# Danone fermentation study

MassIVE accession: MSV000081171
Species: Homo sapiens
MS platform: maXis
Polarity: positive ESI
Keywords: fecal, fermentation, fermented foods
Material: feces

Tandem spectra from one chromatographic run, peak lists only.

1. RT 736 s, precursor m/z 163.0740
- strong [50-100%]: 163.0756
- medium [15-50%]: 105.0330
- weak [0-15%]: 117.9793; 116.9669; 139.9843; 143.9595; 119.9764; 119.9447; 135.1015; 132.0294

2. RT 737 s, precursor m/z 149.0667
- strong [50-100%]: 105.0332
- weak [0-15%]: 135.0282; 121.9696; 126.9667; 106.0377

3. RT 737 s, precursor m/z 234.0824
- strong [50-100%]: 200.0393; 203.9410; 188.9284; 118.9265; 120.9953; 193.9319; 212.9503; 211.9362; 203.1295; 179.9991

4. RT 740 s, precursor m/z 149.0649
- strong [50-100%]: 105.0342
- medium [15-50%]: 105.0033; 122.0944; 135.1041
- weak [0-15%]: 104.0087; 131.0117; 122.0204

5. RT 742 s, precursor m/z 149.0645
- strong [50-100%]: 105.0347
- medium [15-50%]: 127.9750; 142.0637
- weak [0-15%]: 114.0152; 133.9959; 120.9999

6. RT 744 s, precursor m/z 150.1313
- strong [50-100%]: 150.1287; 105.0349
- medium [15-50%]: 135.1009
- weak [0-15%]: 132.0005; 81.0306; 99.0014; 104.0069; 106.0399; 131.9281; 140.9443

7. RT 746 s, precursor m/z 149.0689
- strong [50-100%]: 105.0337
- medium [15-50%]: 135.1046
- weak [0-15%]: 144.9821; 99.0036; 146.0270; 97.0064; 139.8651; 106.0396; 114.9635

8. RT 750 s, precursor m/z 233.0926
- strong [50-100%]: 179.0082; 138.0958; 105.0460; 120.8358; 95.0512; 160.1722; 197.0109; 143.0710; 102.9683
- medium [15-50%]: 188.9218

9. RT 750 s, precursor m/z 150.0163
- strong [50-100%]: 105.0351; 150.0136
- weak [0-15%]: 106.0384; 118.9820; 135.1093; 123.0944; 131.9277; 95.0496

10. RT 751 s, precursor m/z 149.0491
- strong [50-100%]: 105.0333
- weak [0-15%]: 120.0804; 131.9871; 135.1055; 132.0028; 134.0923; 140.9501

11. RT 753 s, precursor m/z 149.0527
- strong [50-100%]: 105.0335
- weak [0-15%]: 122.0141; 131.0506

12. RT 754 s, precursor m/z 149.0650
- strong [50-100%]: 105.0330
- weak [0-15%]: 132.0077; 106.0425; 139.9821; 140.9455; 122.0171; 135.1055; 77.0427; 107.0772; 137.9995

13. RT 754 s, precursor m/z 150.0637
- strong [50-100%]: 105.0337; 150.0641
- medium [15-50%]: 135.1039
- weak [0-15%]: 108.9879; 132.0027; 122.0085; 134.0977; 136.1024; 77.0363; 136.0612

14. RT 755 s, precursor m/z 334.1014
- strong [50-100%]: 149.0586
- medium [15-50%]: 150.0641; 105.0316
- weak [0-15%]: 334.0983; 149.0283; 89.0609; 315.1310; 285.0681; 304.8931; 305.0087

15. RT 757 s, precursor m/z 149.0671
- strong [50-100%]: 105.0330
- medium [15-50%]: 134.0978; 133.9897
- weak [0-15%]: 105.0686; 136.9876; 122.0973; 130.0053; 87.0412

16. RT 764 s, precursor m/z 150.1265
- strong [50-100%]: 150.1264
- medium [15-50%]: 105.0352
- weak [0-15%]: 128.0257; 135.1021; 131.0791; 97.9093; 122.0179

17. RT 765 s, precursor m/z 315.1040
- strong [50-100%]: 149.0591
- weak [0-15%]: 150.0632; 105.0327

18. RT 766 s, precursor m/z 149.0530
- strong [50-100%]: 105.0350
- medium [15-50%]: 106.0303
- weak [0-15%]: 135.1035; 87.0212; 138.0015; 88.9664; 130.0718

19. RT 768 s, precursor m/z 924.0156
- strong [50-100%]: 922.0094
- weak [0-15%]: 789.9876; 677.9751; 565.9605; 247.9318; 924.0086

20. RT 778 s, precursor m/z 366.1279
- strong [50-100%]: 243.0956; 321.1529; 346.0169; 228.0207; 318.1042; 306.8955; 235.2404; 280.9504; 329.0519; 339.7775

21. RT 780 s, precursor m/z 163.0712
- strong [50-100%]: 105.0325; 119.9744
- medium [15-50%]: 117.9800
